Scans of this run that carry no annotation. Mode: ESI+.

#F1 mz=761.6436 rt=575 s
# m/z;rel. int.
105.069;3
114.074;2
149.148;2
180.101;3
231.128;2
274.063;2
293.208;2
294.212;2
301.152;2
321.157;2
356.708;2
362.289;2
381.190;2
419.288;4
421.245;2
433.300;2
457.343;3
463.756;2
476.240;2
501.376;2
586.236;2
602.738;2
610.174;2
659.349;2
757.631;2
759.365;2
759.630;5
761.645;100

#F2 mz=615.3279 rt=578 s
# m/z;rel. int.
107.092;14
121.101;16
148.075;17
181.112;14
202.087;94
203.097;11
217.104;10
279.159;10
293.218;18
315.175;100
316.179;24
317.213;15
323.143;16
324.156;17
327.169;38
328.177;20
343.233;31
344.242;12
345.247;20
347.253;14
393.311;13
413.241;10
414.802;10
483.368;13
523.229;13
612.383;13
613.455;11
615.332;17

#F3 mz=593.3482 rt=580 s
# m/z;rel. int.
180.106;37
181.109;5
273.165;3
301.162;100
302.165;20
303.168;2
305.191;2

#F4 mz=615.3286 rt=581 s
# m/z;rel. int.
133.099;9
135.120;8
140.073;7
148.076;18
180.107;9
191.110;7
202.088;71
203.095;8
279.146;11
293.216;26
294.218;8
301.161;10
311.142;34
315.175;100
316.178;29
317.212;16
320.260;14
321.184;7
322.261;8
322.851;7
325.158;9
327.176;40
328.178;7
335.268;7
343.234;9
345.247;12
347.259;7
615.326;18

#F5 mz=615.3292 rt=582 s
# m/z;rel. int.
148.078;19
177.059;16
185.125;14
202.087;64
231.170;11
293.217;26
294.224;13
301.153;18
311.137;19
313.162;33
315.175;100
316.180;28
317.216;22
320.262;21
321.246;22
323.147;11
325.150;18
327.180;25
328.187;19
328.237;13
333.270;16
336.269;14
344.236;13
345.248;15
347.260;43
363.236;16
613.419;14
615.328;27

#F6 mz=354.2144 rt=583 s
# m/z;rel. int.
98.062;6
103.056;5
105.073;4
107.051;5
117.073;7
126.094;7
131.052;26
132.057;4
133.103;6
135.047;100
136.049;9
138.092;4
145.070;6
149.133;4
157.066;5
159.049;4
161.064;8
173.063;5
175.154;4
185.066;4
185.101;6
187.080;4
211.117;4
215.111;8
215.181;5
255.144;5
326.215;4
354.211;21

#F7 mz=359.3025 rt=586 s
# m/z;rel. int.
95.088;16
105.073;19
107.088;42
109.104;57
119.088;16
121.105;36
133.104;26
135.120;100
145.104;17
147.120;33
149.136;89
151.116;19
159.120;16
161.136;36
163.115;17
163.150;55
167.108;23
175.150;24
177.131;22
177.167;23
187.150;29
189.166;24
195.143;25
203.183;28
249.189;28
263.204;17
323.282;15
359.302;53

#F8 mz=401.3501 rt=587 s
# m/z;rel. int.
95.087;41
105.072;27
107.088;49
109.104;59
119.088;26
121.103;81
133.104;40
135.120;100
147.120;49
149.135;98
161.136;23
163.150;64
175.153;35
177.130;24
177.169;40
187.149;29
189.168;51
191.143;25
195.140;36
203.184;28
213.171;33
215.181;23
231.217;23
235.177;24
249.190;28
323.279;72
341.292;28
359.301;75

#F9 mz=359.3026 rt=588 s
# m/z;rel. int.
95.088;31
105.072;21
107.088;77
109.104;48
119.089;17
121.104;55
123.119;16
133.104;35
135.119;100
147.119;32
149.099;16
149.135;100
151.115;24
159.120;22
161.135;30
163.115;15
163.151;52
175.150;16
177.131;21
177.166;29
181.125;20
189.167;22
195.142;32
203.182;19
217.198;18
249.189;29
263.205;22
359.302;56

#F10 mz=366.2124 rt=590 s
# m/z;rel. int.
105.067;12
107.089;24
108.056;11
120.094;13
121.104;12
135.042;13
135.122;12
138.052;11
154.993;12
159.109;12
161.133;13
174.101;13
174.141;13
175.118;12
185.126;12
202.789;14
221.162;14
235.125;12
251.137;11
257.203;11
265.911;16
281.157;12
302.267;12
325.215;18
327.237;35
330.063;13
364.252;12
366.212;100

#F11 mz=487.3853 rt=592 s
# m/z;rel. int.
95.089;7
107.086;7
119.091;8
131.098;7
137.112;7
143.088;7
149.136;7
161.136;8
175.115;9
175.157;7
181.089;7
187.057;9
199.154;8
201.122;7
208.054;7
236.076;7
254.151;9
269.218;10
281.248;7
312.126;7
321.270;9
366.124;7
371.219;7
418.221;7
442.236;7
485.294;10
485.367;18
487.386;100

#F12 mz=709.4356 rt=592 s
# m/z;rel. int.
87.874;3
107.083;3
140.070;6
194.126;3
280.252;3
283.328;4
314.963;3
341.172;3
347.102;4
356.685;3
358.094;3
365.142;10
366.147;9
366.211;100
366.320;3
367.213;29
368.217;4
376.195;3
393.272;4
395.209;3
397.233;4
415.207;3
424.841;3
461.246;4
466.152;4
576.392;3
592.552;4
707.453;4

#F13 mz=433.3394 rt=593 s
# m/z;rel. int.
121.103;12
137.062;10
145.102;14
147.121;18
150.101;9
159.120;14
161.135;14
162.139;11
163.074;13
163.115;10
173.135;8
175.151;12
177.097;21
191.108;10
213.166;9
253.199;70
254.205;16
255.215;43
256.220;10
271.210;100
272.214;16
273.227;58
274.228;22
285.261;10
289.221;21
357.285;9
415.327;20
433.342;14

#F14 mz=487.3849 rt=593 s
# m/z;rel. int.
119.087;9
121.100;9
128.041;7
132.103;8
136.121;8
159.083;6
161.101;6
163.154;7
165.075;6
175.152;10
177.141;7
180.105;14
211.152;10
231.154;6
231.224;6
237.214;6
247.176;7
277.214;9
321.285;18
335.279;7
345.219;7
377.140;6
381.333;10
382.339;6
472.391;7
485.340;15
485.375;23
487.384;100

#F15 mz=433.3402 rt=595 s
# m/z;rel. int.
105.072;9
107.087;5
121.107;7
135.085;5
145.103;9
147.119;21
149.100;9
149.135;10
150.099;6
151.078;5
159.120;7
161.135;67
162.138;13
173.136;18
179.107;6
187.149;5
201.173;7
253.199;84
254.203;17
255.213;17
271.210;100
272.215;15
273.225;25
287.205;5
289.222;81
290.224;16
291.229;6
433.340;12

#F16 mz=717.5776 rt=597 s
# m/z;rel. int.
109.101;4
121.102;5
135.119;5
149.096;5
177.166;6
180.112;5
191.181;6
237.153;5
239.136;5
257.173;5
271.095;4
297.067;7
308.096;7
316.134;4
317.143;4
330.300;4
343.234;4
359.302;5
415.218;6
416.227;6
433.250;4
436.229;4
441.316;4
505.348;5
517.296;10
518.311;7
699.558;9
717.576;100

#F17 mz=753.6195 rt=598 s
# m/z;rel. int.
135.119;8
149.136;13
151.115;4
163.151;10
169.125;4
177.168;7
181.125;5
191.183;4
195.142;12
203.183;3
205.164;4
209.158;7
217.199;4
223.173;4
231.215;3
235.174;3
237.190;3
245.230;5
249.190;9
263.206;8
277.221;3
323.280;11
324.283;3
341.292;20
342.294;5
359.303;100
360.306;26
361.308;4

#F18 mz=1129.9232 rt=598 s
# m/z;rel. int.
135.120;2
149.135;3
163.151;3
169.126;3
177.167;3
191.183;2
195.141;3
209.157;3
223.174;3
237.190;2
245.231;3
249.190;3
263.206;3
277.222;2
323.280;5
341.291;15
342.294;4
359.304;100
360.306;28
361.309;3

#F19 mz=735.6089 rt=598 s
# m/z;rel. int.
107.088;5
109.103;7
121.104;6
135.119;9
147.119;5
149.136;20
161.134;6
163.150;19
169.126;6
177.169;9
181.125;9
191.182;6
195.141;11
203.180;6
209.158;7
217.197;8
219.178;6
223.175;5
237.190;5
245.228;7
249.189;12
263.206;8
277.221;6
323.279;14
324.285;6
341.290;18
359.301;100
360.305;18

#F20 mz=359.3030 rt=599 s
# m/z;rel. int.
95.087;27
105.073;14
107.088;54
109.104;37
119.088;14
121.104;51
123.119;15
133.104;30
135.046;15
135.119;100
145.104;13
147.120;24
149.135;68
151.114;12
161.135;20
163.114;14
163.151;39
175.152;16
177.131;19
177.167;19
181.126;13
187.152;14
189.167;17
195.142;22
203.183;17
249.189;17
263.205;15
359.301;40

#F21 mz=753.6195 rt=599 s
# m/z;rel. int.
121.104;3
135.119;7
149.136;11
151.114;3
163.151;8
169.125;3
177.167;8
181.125;5
191.182;4
195.142;11
203.183;4
205.162;3
209.157;6
217.199;3
223.173;5
231.215;3
235.173;4
245.231;4
249.190;8
263.205;7
277.222;3
323.280;11
324.283;3
341.291;15
342.294;4
359.303;100
360.305;23
361.308;3

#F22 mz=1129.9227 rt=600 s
# m/z;rel. int.
135.120;3
149.136;4
163.151;4
169.125;3
177.167;3
191.183;3
195.141;4
205.199;2
209.157;4
223.174;4
237.189;2
245.231;3
249.190;4
263.206;4
277.222;3
323.280;6
341.291;17
342.293;5
359.304;100
360.306;33
361.308;5

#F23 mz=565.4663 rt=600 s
# m/z;rel. int.
95.087;10
107.087;7
109.103;10
121.104;16
135.119;30
149.135;33
150.138;10
151.114;11
161.134;7
163.151;21
169.126;7
175.150;7
177.167;15
181.126;17
189.167;10
195.141;23
203.182;10
205.162;7
209.157;15
217.199;9
245.230;8
249.189;15
263.206;19
323.280;23
324.286;8
341.290;16
359.301;100
360.306;25

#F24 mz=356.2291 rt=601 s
# m/z;rel. int.
95.088;19
103.056;9
107.088;31
109.103;24
121.104;30
123.118;14
131.051;18
133.104;19
135.047;100
135.120;43
136.050;9
147.120;15
149.135;41
151.115;9
159.121;9
161.062;11
161.135;11
163.114;10
163.151;25
167.108;9
177.130;9
177.167;14
189.166;12
195.142;13
203.183;9
249.189;12
263.205;12
356.230;11

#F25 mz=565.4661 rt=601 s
# m/z;rel. int.
107.089;13
109.104;20
121.106;9
123.120;11
135.120;29
149.135;30
151.116;13
161.135;10
163.151;30
175.151;7
177.132;9
177.168;17
189.169;11
191.182;12
195.142;23
203.184;15
209.157;19
217.196;16
227.178;8
231.214;8
249.190;16
259.208;9
263.206;11
277.219;9
323.279;20
341.289;19
359.301;100
360.305;24

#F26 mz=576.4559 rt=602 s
# m/z;rel. int.
107.088;5
109.103;9
121.103;5
135.119;13
149.025;9
149.135;16
161.138;7
163.151;12
164.156;7
177.165;13
181.124;9
189.167;11
195.143;22
201.189;8
209.153;8
217.204;6
249.191;14
263.205;16
279.161;6
301.147;100
302.150;7
309.213;8
319.228;5
323.278;24
341.286;18
359.301;42
360.308;12
399.293;7

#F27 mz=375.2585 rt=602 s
# m/z;rel. int.
106.075;5
108.915;5
109.104;7
117.072;6
119.089;7
121.103;10
123.117;7
131.094;6
135.124;19
149.104;5
149.136;8
159.120;8
161.134;7
163.115;6
163.153;7
171.119;8
187.160;7
189.165;12
217.160;7
227.187;7
247.149;5
255.114;5
292.746;5
295.118;5
297.146;6
323.276;7
359.928;5
375.258;100

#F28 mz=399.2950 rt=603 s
# m/z;rel. int.
105.072;23
107.088;45
109.103;61
121.104;49
123.119;25
133.104;36
135.120;100
145.104;30
147.120;69
149.134;87
151.113;31
161.138;33
163.150;68
175.152;29
177.130;25
181.124;24
187.152;28
191.183;22
195.144;33
201.169;32
203.182;36
213.168;25
217.199;30
227.186;22
249.191;35
263.205;51
323.278;81
359.303;76

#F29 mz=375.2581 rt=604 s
# m/z;rel. int.
95.086;11
97.066;11
105.074;11
109.069;11
109.102;17
119.088;20
121.109;11
133.099;14
135.046;12
135.078;11
135.121;17
149.135;18
151.110;12
161.137;19
175.123;11
175.152;17
178.982;12
189.169;18
191.055;12
195.142;15
215.181;18
227.160;12
251.175;11
253.116;14
263.134;12
319.255;11
323.269;12
375.258;100

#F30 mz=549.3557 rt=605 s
# m/z;rel. int.
180.105;16
181.109;3
229.173;4
257.170;100
258.173;20
259.175;2

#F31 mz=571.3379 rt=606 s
# m/z;rel. int.
137.119;3
143.088;4
148.076;15
149.026;5
149.078;4
184.077;3
202.087;70
203.090;11
215.105;3
257.169;3
279.152;8
284.186;4
285.157;3
293.217;3
294.255;3
301.146;8
306.278;4
315.173;100
316.178;8
327.171;40
327.245;6
328.185;7
349.249;3
359.309;4
383.268;3
433.257;3
497.295;3
571.339;16

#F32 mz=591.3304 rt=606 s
# m/z;rel. int.
108.083;5
109.102;4
147.080;3
159.116;3
166.089;4
180.105;66
181.107;9
199.148;4
209.162;3
257.134;4
271.155;3
273.166;4
291.238;4
293.198;4
294.217;3
299.145;100
300.148;23
301.159;55
302.165;6
303.175;6
305.190;5
306.198;6
307.229;9
319.229;6
464.224;4
465.234;8
467.258;3
589.373;3

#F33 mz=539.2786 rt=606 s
# m/z;rel. int.
109.102;10
139.072;7
165.089;9
187.058;30
188.907;7
203.001;6
213.162;7
219.218;8
228.884;6
231.224;7
246.078;11
246.200;7
260.166;6
287.214;6
301.144;6
302.177;7
314.011;7
339.339;6
355.259;9
365.322;7
375.220;9
379.261;6
411.373;8
467.332;7
476.825;6
480.261;11
496.305;6
539.276;100

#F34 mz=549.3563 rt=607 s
# m/z;rel. int.
180.105;14
181.109;3
229.173;5
257.170;100
258.173;19
259.174;4

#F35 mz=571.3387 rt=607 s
# m/z;rel. int.
52.071;4
53.924;4
136.125;5
137.135;5
148.075;12
155.084;4
184.075;6
202.088;82
202.125;4
203.091;22
249.106;4
277.215;6
279.147;5
301.143;6
301.175;6
313.162;5
313.205;4
315.174;100
316.176;23
317.174;4
319.231;4
327.174;39
327.220;5
328.179;9
555.375;4
568.298;7
569.426;6
571.340;18

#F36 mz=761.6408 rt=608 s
# m/z;rel. int.
140.077;2
149.138;2
247.215;2
252.036;2
289.115;2
300.149;2
305.156;2
309.250;2
312.242;2
319.227;2
331.226;2
345.247;3
359.298;3
361.212;2
367.340;3
377.281;2
391.255;12
392.255;3
394.289;2
395.249;2
399.294;3
446.728;2
648.764;2
729.023;2
759.152;3
759.626;32
759.714;2
761.642;100

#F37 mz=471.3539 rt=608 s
# m/z;rel. int.
98.986;18
109.105;28
111.085;21
123.120;38
133.105;19
135.119;21
145.100;38
147.118;19
155.013;63
156.022;20
165.092;24
177.097;16
178.140;18
185.148;15
187.152;22
189.171;24
201.166;32
203.148;17
213.167;18
229.050;18
243.215;15
245.161;15
251.137;16
312.165;22
407.351;16
415.267;22
428.133;16
471.353;100

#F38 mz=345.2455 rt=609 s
# m/z;rel. int.
79.050;3
96.877;3
101.007;3
105.920;4
107.090;3
112.078;11
120.083;22
132.052;4
133.071;4
135.046;100
136.049;13
137.053;4
138.957;3
149.057;3
149.104;4
154.124;7
161.064;5
163.076;7
166.127;5
168.141;7
169.146;3
175.079;4
190.822;4
196.165;4
222.187;9
223.185;5
259.138;4
343.231;4

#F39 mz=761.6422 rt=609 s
# m/z;rel. int.
109.111;3
174.138;5
188.119;3
190.174;4
213.164;3
245.188;3
327.226;3
331.232;3
343.232;4
345.241;4
359.309;3
367.345;7
368.361;4
391.254;43
392.258;12
393.264;6
393.300;6
394.262;3
439.301;3
462.218;3
466.288;3
480.356;3
745.486;3
757.439;3
758.628;3
759.532;3
759.627;25
761.641;100

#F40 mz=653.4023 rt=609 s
# m/z;rel. int.
75.994;2
155.075;3
180.106;2
248.207;3
299.089;2
301.113;2
319.228;8
327.235;6
333.246;6
333.280;3
335.136;2
337.272;4
343.227;2
345.248;8
346.250;4
351.266;2
355.180;2
361.287;2
375.255;6
379.263;2
389.187;2
451.284;6
567.292;3
595.397;4
596.388;4
651.368;3
651.455;6
653.401;100

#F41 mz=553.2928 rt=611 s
# m/z;rel. int.
109.104;2
136.125;2
163.153;2
180.105;3
230.184;3
257.169;9
258.173;5
301.151;3
327.243;3
409.251;3
421.214;3
423.227;2
437.246;2
453.281;2
465.237;5
481.271;3
509.267;7
510.272;6
511.240;2
524.260;5
525.297;12
526.297;4
527.292;2
535.287;5
536.280;2
551.277;2
551.367;17
553.292;100

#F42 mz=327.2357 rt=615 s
# m/z;rel. int.
109.105;18
121.012;8
133.106;8
135.120;23
139.997;8
147.138;10
149.130;8
151.110;15
163.148;19
164.165;9
167.048;9
171.111;9
175.153;9
186.137;9
186.226;15
188.233;17
191.183;11
196.183;8
212.249;10
213.035;9
241.090;8
257.145;10
275.160;19
278.988;9
307.163;8
312.180;14
325.224;13
327.235;100

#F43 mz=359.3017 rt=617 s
# m/z;rel. int.
95.088;19
105.072;11
107.088;32
109.103;41
119.087;11
121.104;27
123.118;10
133.067;13
133.104;16
135.047;100
135.120;41
145.106;10
147.119;23
149.135;39
151.115;17
159.121;10
161.134;17
163.153;25
175.150;12
181.125;13
189.166;15
195.143;12
201.166;10
203.183;11
235.174;10
263.206;9
323.275;10
359.302;25

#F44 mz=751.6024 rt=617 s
# m/z;rel. int.
121.103;5
135.119;8
147.118;5
149.135;8
161.136;12
163.149;4
175.151;6
177.166;4
189.169;5
201.167;4
207.143;4
217.198;4
223.175;4
229.163;5
235.172;4
245.232;5
249.188;6
263.204;5
321.263;4
339.276;32
340.277;9
341.291;5
357.286;100
358.290;34
359.301;25
360.304;8
375.297;20
376.301;8

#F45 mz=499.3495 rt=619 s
# m/z;rel. int.
132.085;1
160.076;2
163.150;1
165.094;1
166.097;1
167.096;1
186.064;1
187.076;3
194.913;1
202.175;1
219.189;1
227.107;1
240.140;1
279.203;1
317.252;2
318.241;1
318.265;1
335.262;23
336.265;6
433.285;1
434.515;1
451.280;1
480.329;2
481.338;30
482.341;8
483.345;2
497.368;3
499.350;100

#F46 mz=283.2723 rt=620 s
# m/z;rel. int.
91.058;18
93.073;41
95.088;53
97.068;44
97.104;20
105.073;11
107.088;78
108.091;9
109.103;44
111.083;32
111.120;17
121.104;79
122.107;10
123.120;12
125.099;25
135.120;100
137.134;8
139.115;27
149.135;79
150.139;12
153.132;36
163.151;40
167.145;14
177.167;31
181.162;11
191.182;24
205.198;10
247.246;22

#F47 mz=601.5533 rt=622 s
# m/z;rel. int.
109.104;5
111.120;5
121.104;8
125.099;8
135.120;14
139.115;14
143.110;6
149.136;16
153.131;14
157.125;7
163.152;15
167.147;14
171.142;8
177.168;12
181.162;12
185.157;9
191.184;9
195.178;11
199.173;8
209.194;8
213.189;8
227.205;6
247.248;52
248.250;11
265.259;85
266.262;17
283.270;100
284.273;16

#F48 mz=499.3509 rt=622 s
# m/z;rel. int.
91.886;2
149.024;2
159.122;2
166.098;2
175.155;2
186.070;2
187.079;2
220.185;2
237.147;2
259.142;2
279.188;2
293.221;2
307.062;2
331.172;2
335.264;34
336.264;10
426.227;2
469.375;2
479.349;3
480.335;5
481.339;28
482.337;14
483.345;2
484.336;2
484.372;2
497.329;4
497.368;5
499.352;100

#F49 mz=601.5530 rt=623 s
# m/z;rel. int.
111.119;7
121.104;11
125.099;10
135.120;16
139.114;16
143.109;8
149.135;20
153.130;18
157.125;10
163.151;17
167.146;16
171.141;10
177.167;15
181.162;14
185.157;9
191.183;11
195.178;13
199.173;10
209.194;9
213.189;9
227.205;8
247.247;65
248.250;11
265.258;97
266.261;19
283.269;100
284.272;20
301.147;7

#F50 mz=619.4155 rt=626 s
# m/z;rel. int.
95.090;2
123.123;2
135.119;1
140.070;2
155.112;2
165.096;3
180.106;1
247.247;2
265.247;1
299.295;1
301.147;2
301.156;2
313.207;2
319.231;17
321.247;6
322.246;2
322.296;2
323.261;48
324.268;2
327.232;4
351.219;1
413.987;2
540.018;2
561.405;7
562.410;3
616.471;1
617.427;2
619.416;100

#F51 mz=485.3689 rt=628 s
# m/z;rel. int.
121.102;4
137.066;3
154.057;2
159.113;3
161.138;4
171.113;3
173.137;3
182.098;3
189.165;3
199.148;3
201.162;2
257.075;3
304.151;3
308.223;2
320.366;3
321.221;5
321.284;24
322.285;4
323.273;4
327.241;5
357.240;4
359.174;2
375.242;4
482.351;3
482.383;3
483.344;2
483.384;3
485.370;100

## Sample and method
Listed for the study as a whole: Homo sapiens, Rattus norvegicus
Acquired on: maXis
Preparation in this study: Stool extracts, C18 reversed-phase UHPLC, Bruker maXis Impact QTOF, positive polarity LC-MS/MS.
Material: stool
Method: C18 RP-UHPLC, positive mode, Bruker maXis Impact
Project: Global Stool Dataset - C18-LC-MS/MS Positive polarity
Tags: Stool
